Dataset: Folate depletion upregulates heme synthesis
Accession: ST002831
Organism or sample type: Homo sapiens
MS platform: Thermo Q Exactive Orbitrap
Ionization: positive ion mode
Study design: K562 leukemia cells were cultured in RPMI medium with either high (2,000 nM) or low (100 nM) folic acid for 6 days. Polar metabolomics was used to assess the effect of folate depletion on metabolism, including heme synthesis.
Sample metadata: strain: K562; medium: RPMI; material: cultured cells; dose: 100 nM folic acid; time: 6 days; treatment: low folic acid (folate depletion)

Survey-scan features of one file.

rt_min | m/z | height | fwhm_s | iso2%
12.79 | 116.071 | 1.8e6 | 20 | -
12.79 | 133.097 | 1.7e6 | 18 | -
13.52 | 137.071 | 5.8e7 | 24 | -
13.56 | 322.077 | 6.9e6 | 13 | 2
13.56 | 344.059 | 4.6e6 | 11 | 2
13.89 | 246.181 | 3.3e6 | 20 | -
13.96 | 147.113 | 7.2e6 | 20 | 1
13.96 | 130.086 | 4.7e6 | 20 | -
14.40 | 175.119 | 1.0e8 | 11 | -
14.51 | 146.165 | 5.5e6 | 350 | -
14.61 | 175.119 | 1.6e8 | 22 | -
14.61 | 176.116 | 2.3e6 | 26 | -
14.65 | 185.127 | 3.4e6 | 26 | -
14.65 | 158.093 | 2.0e6 | 26 | -
18.19 | 158.165 | 4.2e6 | 83 | -
18.99 | 592.829 | 3.2e6 | 19 | 3
18.99 | 486.865 | 2.5e6 | 17 | -
18.99 | 128.958 | 1.9e6 | 21 | -
18.99 | 435.855 | 1.6e6 | 19 | -
19.02 | 274.910 | 6.9e7 | 24 | 1
19.02 | 340.882 | 4.1e7 | 24 | 2
19.02 | 380.875 | 2.7e7 | 21 | 2
19.02 | 168.946 | 2.3e7 | 26 | -
19.02 | 446.846 | 2.1e7 | 21 | 3
19.02 | 486.839 | 1.2e7 | 19 | 6
19.02 | 552.811 | 1.1e7 | 19 | 4
19.02 | 402.882 | 5.9e6 | 21 | 3
19.02 | 318.900 | 5.8e6 | 24 | -
19.02 | 208.939 | 4.5e6 | 26 | -
19.02 | 658.775 | 4.3e6 | 19 | -
19.02 | 530.829 | 4.2e6 | 19 | -
19.02 | 592.803 | 4.2e6 | 19 | 16
19.02 | 508.847 | 4.1e6 | 19 | -
19.02 | 636.793 | 3.6e6 | 19 | -
19.02 | 314.903 | 3.3e6 | 21 | -
19.02 | 614.811 | 3.1e6 | 19 | -
19.02 | 296.918 | 2.5e6 | 26 | -
19.02 | 570.847 | 2.5e6 | 19 | -
19.02 | 128.959 | 2.3e6 | 21 | -
19.02 | 252.928 | 2.3e6 | 26 | -
19.02 | 676.811 | 2.2e6 | 17 | -
19.02 | 698.793 | 2.0e6 | 19 | -
19.02 | 720.775 | 1.9e6 | 17 | -
19.02 | 464.883 | 1.8e6 | 21 | -
19.02 | 654.829 | 1.8e6 | 19 | -
19.02 | 764.738 | 1.7e6 | 19 | -
19.02 | 358.892 | 1.6e6 | 21 | -
19.02 | 541.820 | 1.6e6 | 17 | -
19.02 | 782.775 | 1.5e6 | 19 | -
19.06 | 128.954 | 2.8e8 | 26 | 1
19.06 | 234.918 | 8.9e7 | 26 | 1
19.06 | 424.864 | 6.9e6 | 21 | -
19.06 | 698.766 | 1.8e6 | 17 | -
19.09 | 146.165 | 3.0e6 | 11 | -
19.56 | 144.928 | 3.8e6 | 15 | 8
19.67 | 160.902 | 7.8e6 | 11 | -
19.67 | 94.930 | 4.4e6 | 9 | -
19.78 | 176.876 | 2.4e7 | 20 | 23
19.78 | 94.930 | 5.8e6 | 9 | -
19.82 | 314.788 | 2.0e6 | 18 | 34
19.89 | 160.902 | 6.5e6 | 9 | -
19.89 | 250.051 | 2.1e6 | 42 | 8
